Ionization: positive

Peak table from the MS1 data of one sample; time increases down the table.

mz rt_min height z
130.969 10.04 4.1e1 -
159.965 10.04 1.1e1 -
142.971 10.04 8.1e0 -
387.190 10.05 1.3e1 -
169.981 10.05 1.3e1 -
111.981 10.05 2.2e1 -
102.129 10.07 5.1e0 -
182.986 10.08 2.0e1 -
184.990 10.08 1.5e1 -
318.302 10.08 8.4e0 -
117.963 10.09 9.0e0 -
102.089 10.09 8.1e0 -
158.005 10.10 2.6e1 -
140.998 10.11 1.4e1 -
112.957 10.11 1.4e1 -
101.070 10.11 9.1e0 -
242.884 10.11 6.1e0 -
130.966 10.12 3.8e1 -
100.014 10.12 7.1e0 -
110.018 10.14 3.6e1 -
415.212 10.15 4.7e1 -
241.882 10.15 1.6e1 -
113.015 10.15 1.4e1 -
460.263 10.16 4.5e1 -
112.521 10.17 1.2e1 -
165.982 10.17 9.1e0 -
115.964 10.19 2.2e1 -
153.130 10.19 6.1e0 -
146.976 10.19 5.1e0 -
139.984 10.20 2.8e1 -
130.007 10.20 1.3e1 -
130.968 10.21 4.1e1 -
100.508 10.21 2.7e1 -
140.990 10.21 1.2e1 -
110.521 10.21 8.1e0 -
102.091 10.22 5.1e0 -
367.640 10.22 1.5e1 -
101.505 10.22 5.5e0 -
337.234 10.23 2.1e1 -
135.117 10.23 1.5e1 -
191.181 10.23 1.2e1 -
360.307 10.25 2.9e1 -
498.317 10.25 1.6e1 -
100.011 10.25 8.8e0 -
368.645 10.25 8.1e0 -
731.279 10.27 2.7e1 -
101.006 10.27 5.1e0 -
366.145 10.27 2.6e1 -
660.380 10.27 1.9e1 -
677.369 10.28 2.0e1 -
101.075 10.28 1.0e1 -
700.360 10.29 1.7e1 -
114.967 10.29 1.4e1 -
102.086 10.29 6.1e0 -
143.035 10.30 5.1e0 -
149.953 10.31 5.1e0 -
368.141 10.32 2.1e1 -
390.322 10.32 1.9e1 -
113.011 10.32 1.4e1 -
415.203 10.32 7.1e0 -
101.506 10.33 5.1e0 -
335.254 10.33 2.2e1 -
571.232 10.33 1.2e1 -
102.010 10.33 8.1e0 -
706.828 10.34 5.2e0 -
677.356 10.35 2.1e1 -
477.280 10.35 2.0e1 -
346.294 10.35 2.0e1 -
143.960 10.35 1.5e1 -
112.959 10.35 1.2e1 -
336.259 10.35 9.1e0 -
165.991 10.35 8.1e0 -
781.287 10.35 5.1e0 -
701.328 10.37 2.4e1 -
186.955 10.38 4.0e1 -
335.256 10.38 3.4e1 -
695.397 10.38 2.7e1 -
114.969 10.38 1.0e1 -
366.146 10.38 2.8e1 -
498.315 10.39 2.4e1 -
367.648 10.39 2.0e1 -
696.389 10.39 9.1e0 -
153.980 10.39 5.9e0 -
367.142 10.41 5.3e1 -
128.952 10.41 3.9e1 -
731.294 10.41 3.1e1 -
111.520 10.41 2.4e1 -
368.149 10.42 2.3e1 -
111.984 10.43 1.9e1 -
143.962 10.44 2.1e1 -
144.980 10.44 7.2e0 -
140.994 10.44 1.3e1 -
139.989 10.45 3.2e1 -
138.975 10.45 8.1e0 -
130.966 10.46 3.6e1 -
158.005 10.46 3.0e1 -
113.016 10.46 1.2e1 -
101.016 10.47 6.1e0 -
452.235 10.48 6.1e0 -
171.993 10.49 8.1e0 -
731.281 10.50 2.4e1 -
367.145 10.50 2.3e1 -
521.258 10.50 2.2e1 -
452.235 10.50 6.1e0 -
163.990 10.51 7.1e0 -
184.986 10.52 2.3e1 -
154.997 10.52 1.3e1 -
286.125 10.52 8.1e0 -
492.263 10.53 1.6e1 -
366.144 10.53 1.1e1 -
102.015 10.54 8.0e0 -
577.266 10.54 6.1e0 -
336.270 10.55 1.5e1 -
201.005 10.55 6.1e0 -
701.333 10.56 9.1e0 -
113.015 10.57 1.5e1 -
130.003 10.58 1.0e1 -
731.293 10.60 3.0e1 -
101.066 10.60 1.0e1 -
139.987 10.60 2.7e1 -
261.225 10.61 3.4e1 -
100.508 10.61 2.8e1 -
169.972 10.61 1.3e1 -
115.967 10.62 2.2e1 -
701.354 10.62 2.0e1 -
354.275 10.63 4.6e1 -
477.279 10.63 2.2e1 -
110.016 10.64 2.9e1 -
143.961 10.64 2.6e1 -
140.999 10.64 1.8e1 -
515.312 10.64 1.6e1 -
355.293 10.64 9.1e0 -
153.121 10.64 8.1e0 -
243.884 10.64 8.1e0 -
128.949 10.65 3.3e1 -
595.277 10.65 1.2e1 -
102.091 10.65 1.0e1 -
569.224 10.65 1.0e1 -
100.008 10.65 9.5e0 -
660.366 10.65 8.1e0 -
184.985 10.65 2.1e1 -
732.278 10.65 1.9e1 -
145.938 10.65 1.3e1 -
159.970 10.65 1.2e1 -
285.117 10.65 6.1e0 -
130.966 10.66 3.2e1 -
261.218 10.66 2.9e1 -
163.991 10.66 6.1e0 -
141.958 10.67 5.3e1 -
731.300 10.67 3.1e1 -
112.964 10.67 1.2e1 -
171.995 10.67 1.1e1 -
335.259 10.68 4.8e1 -
367.150 10.68 3.4e1 -
336.254 10.68 1.1e1 -
130.971 10.69 3.0e1 -
171.989 10.69 1.5e1 -
143.963 10.70 2.8e1 -
186.955 10.70 2.8e1 -
111.521 10.70 2.4e1 -
112.519 10.70 1.5e1 -
110.517 10.70 6.1e0 -
258.890 10.71 1.1e1 -
144.982 10.71 9.6e0 -
275.202 10.71 7.1e0 -
113.013 10.73 1.2e1 -
130.005 10.75 1.4e1 -
102.016 10.75 8.4e0 -
159.975 10.76 9.0e0 -
186.964 10.76 4.1e1 -
145.951 10.76 1.5e1 -
158.005 10.77 2.1e1 -
154.991 10.77 2.0e1 -
111.984 10.78 2.4e1 -
540.299 10.78 6.1e0 -
139.986 10.79 3.5e1 -
130.967 10.79 3.1e1 -
100.008 10.80 1.1e1 -
111.518 10.81 2.2e1 -
113.017 10.81 1.7e1 -
102.010 10.82 5.9e0 -
186.958 10.82 3.3e1 -
111.979 10.83 1.6e1 -
494.330 10.83 9.1e0 -
101.504 10.84 8.1e0 -
102.036 10.84 5.1e0 -
102.089 10.85 9.1e0 -
236.962 10.87 6.1e0 -
201.019 10.87 5.1e0 -
186.962 10.88 3.4e1 -
113.013 10.88 1.5e1 -
520.253 10.88 1.3e1 -
117.955 10.88 8.5e0 -
158.001 10.89 2.3e1 -
139.990 10.90 3.3e1 -
115.964 10.90 2.5e1 -
577.249 10.92 9.1e0 -
102.011 10.92 6.1e0 -
130.969 10.93 4.0e1 -
241.884 10.93 1.5e1 -
258.884 10.93 9.1e0 -
137.965 10.93 8.1e0 -
111.984 10.93 2.0e1 -
112.517 10.95 1.6e1 -
112.962 10.95 1.5e1 -
163.992 10.95 6.1e0 -
178.993 10.95 5.1e0 -
101.070 10.97 1.0e1 -
128.949 10.98 2.9e1 -
113.015 10.98 1.9e1 -
114.972 10.98 9.1e0 -
111.519 10.99 2.3e1 -
141.958 11.02 4.6e1 -
141.963 11.03 4.9e1 -
348.145 11.04 1.2e1 -
130.967 11.04 2.6e1 -
182.974 11.04 1.7e1 -
153.970 11.04 8.1e0 -
577.264 11.04 7.1e0 -
488.250 11.05 8.1e0 -
137.964 11.05 5.5e0 -
100.012 11.06 1.6e1 -
157.999 11.07 1.7e1 -
169.980 11.07 1.2e1 -
487.238 11.08 1.9e1 -
111.983 11.09 1.5e1 -
499.324 11.09 5.1e0 -
111.979 11.09 1.6e1 -
138.981 11.09 5.7e0 -
128.951 11.10 2.9e1 -
184.982 11.10 2.0e1 -
112.956 11.11 1.1e1 -
110.519 11.11 8.1e0 -
528.239 11.11 6.1e0 -
113.966 11.12 4.4e1 -
143.962 11.13 2.1e1 -
140.997 11.14 1.4e1 -
102.086 11.14 6.1e0 -
110.018 11.15 4.1e1 -
113.014 11.15 1.6e1 -
139.988 11.16 4.0e1 -
561.166 11.16 1.1e1 -
115.966 11.17 2.4e1 -
159.965 11.17 1.2e1 -
182.982 11.18 2.1e1 -
241.886 11.18 1.8e1 -
169.979 11.19 1.3e1 -
505.251 11.20 4.9e1 -
113.016 11.20 1.8e1 -
506.246 11.20 1.2e1 -
306.888 11.20 6.6e0 -
111.518 11.20 2.2e1 -
487.248 11.21 3.1e1 -
144.980 11.21 1.3e1 -
158.000 11.22 2.1e1 -
130.006 11.22 1.3e1 -
100.012 11.22 1.0e1 -
101.505 11.22 5.1e0 -
141.001 11.23 1.4e1 -
184.986 11.24 2.6e1 -
117.955 11.24 1.1e1 -
635.188 11.26 2.3e1 -
145.952 11.26 1.3e1 -
337.273 11.29 3.7e1 -
102.013 11.30 1.0e1 -
128.952 11.31 3.2e1 -
537.299 11.31 2.0e1 -
112.517 11.31 1.7e1 -
159.974 11.31 7.1e0 -
141.964 11.31 4.9e1 -
619.248 11.32 1.8e1 -
117.959 11.32 1.3e1 -
145.927 11.33 6.8e0 -
143.960 11.34 2.2e1 -
632.187 11.34 1.5e1 -
240.096 11.34 1.0e1 -
158.003 11.35 2.4e1 -
101.069 11.35 1.3e1 -
580.277 11.37 3.1e1 -
141.958 11.38 4.1e1 -
110.016 11.38 3.3e1 -
633.188 11.38 2.7e1 -
141.984 11.38 1.7e1 -
561.260 11.39 3.0e1 -
505.249 11.40 8.1e0 -
186.959 11.41 2.6e1 -
261.222 11.42 2.6e1 -
143.957 11.42 2.2e1 -
113.012 11.42 1.2e1 -
559.157 11.42 8.1e0 -
113.964 11.43 4.7e1 -
140.995 11.43 1.5e1 -
471.233 11.45 1.1e1 -
102.017 11.45 7.1e0 -
337.271 11.46 2.0e1 -
275.202 11.46 1.0e1 -
111.520 11.48 2.8e1 -
115.968 11.48 2.6e1 -
101.069 11.48 1.3e1 -
141.964 11.49 4.6e1 -
115.965 11.49 2.6e1 -
223.982 11.49 9.1e0 -
153.977 11.49 6.1e0 -
158.001 11.50 2.1e1 -
186.955 11.52 3.3e1 -
145.954 11.52 1.4e1 -
140.992 11.52 1.3e1 -
469.229 11.53 4.2e1 -
101.073 11.53 1.9e1 -
144.985 11.53 5.1e0 -
141.959 11.54 4.9e1 -
138.986 11.54 1.0e1 -
100.010 11.55 1.0e1 -
171.995 11.55 8.1e0 -
139.019 11.55 7.6e0 -
112.517 11.56 2.0e1 -
565.156 11.56 5.1e0 -
560.175 11.57 1.2e1 -
619.252 11.57 1.2e1 -
142.986 11.57 1.0e1 -
101.011 11.57 6.0e0 -
184.985 11.58 2.4e1 -
159.963 11.58 1.0e1 -
302.981 11.58 6.1e0 -
336.260 11.59 2.8e1 -
102.010 11.59 7.1e0 -
574.237 11.59 6.5e0 -
507.261 11.59 3.4e1 -
489.266 11.59 1.7e1 -
542.299 11.59 9.4e0 -
569.221 11.59 9.1e0 -
141.959 11.61 3.5e1 -
523.274 11.61 1.3e1 -
113.016 11.62 1.8e1 -
286.113 11.62 8.1e0 -
154.963 11.63 8.3e0 -
497.298 11.64 1.6e1 -
100.012 11.64 1.4e1 -
213.882 11.64 6.3e0 -
579.284 11.64 4.2e1 -
229.143 11.64 9.1e0 -
140.998 11.65 1.5e1 -
423.286 11.65 8.1e0 -
537.296 11.66 4.3e1 -
261.224 11.66 2.7e1 -
101.007 11.66 7.1e0 -
143.043 11.66 5.2e0 -
112.518 11.67 1.9e1 -
573.208 11.67 6.1e0 -
184.985 11.68 2.6e1 -
139.987 11.69 4.7e1 -
338.278 11.69 1.1e1 -
137.966 11.70 1.3e1 -
140.956 11.70 1.0e1 -
598.292 11.70 9.1e0 -
125.970 11.70 8.6e0 -
101.506 11.70 6.1e0 -
169.978 11.72 1.1e1 -
144.981 11.72 9.6e0 -
143.960 11.73 2.7e1 -
117.955 11.73 8.8e0 -
284.917 11.73 6.1e0 -
128.954 11.74 2.1e1 -
130.007 11.74 1.2e1 -
165.987 11.74 1.0e1 -
113.013 11.75 1.8e1 -
102.025 11.75 5.1e0 -
337.272 11.76 5.2e1 -
100.017 11.77 8.1e0 -
111.977 11.78 1.3e1 -
651.207 11.80 8.1e0 1
113.962 11.81 3.7e1 -
522.287 11.81 3.3e1 -
115.966 11.81 3.0e1 -
112.957 11.81 1.2e1 -
101.072 11.81 1.3e1 -
1103.323 11.81 8.1e0 -
149.955 11.82 7.1e0 -
143.961 11.83 2.8e1 -
111.520 11.84 2.7e1 -
158.000 11.84 2.1e1 -
497.325 11.84 7.1e0 -
101.504 11.84 5.6e0 -
184.990 11.85 2.4e1 -
280.233 11.85 1.3e1 -
130.967 11.86 2.3e1 -
130.009 11.86 1.3e1 -
128.952 11.87 2.9e1 -
497.351 11.87 1.1e1 -
138.979 11.87 1.0e1 -
102.009 11.88 8.1e0 -
140.998 11.90 2.0e1 -
496.331 11.91 3.3e1 -
145.953 11.91 1.0e1 -
503.346 11.91 6.1e0 -
572.438 11.91 1.9e1 -
111.982 11.91 1.1e1 -
163.990 11.91 9.1e0 -
115.965 11.92 2.7e1 -
100.011 11.92 1.4e1 -
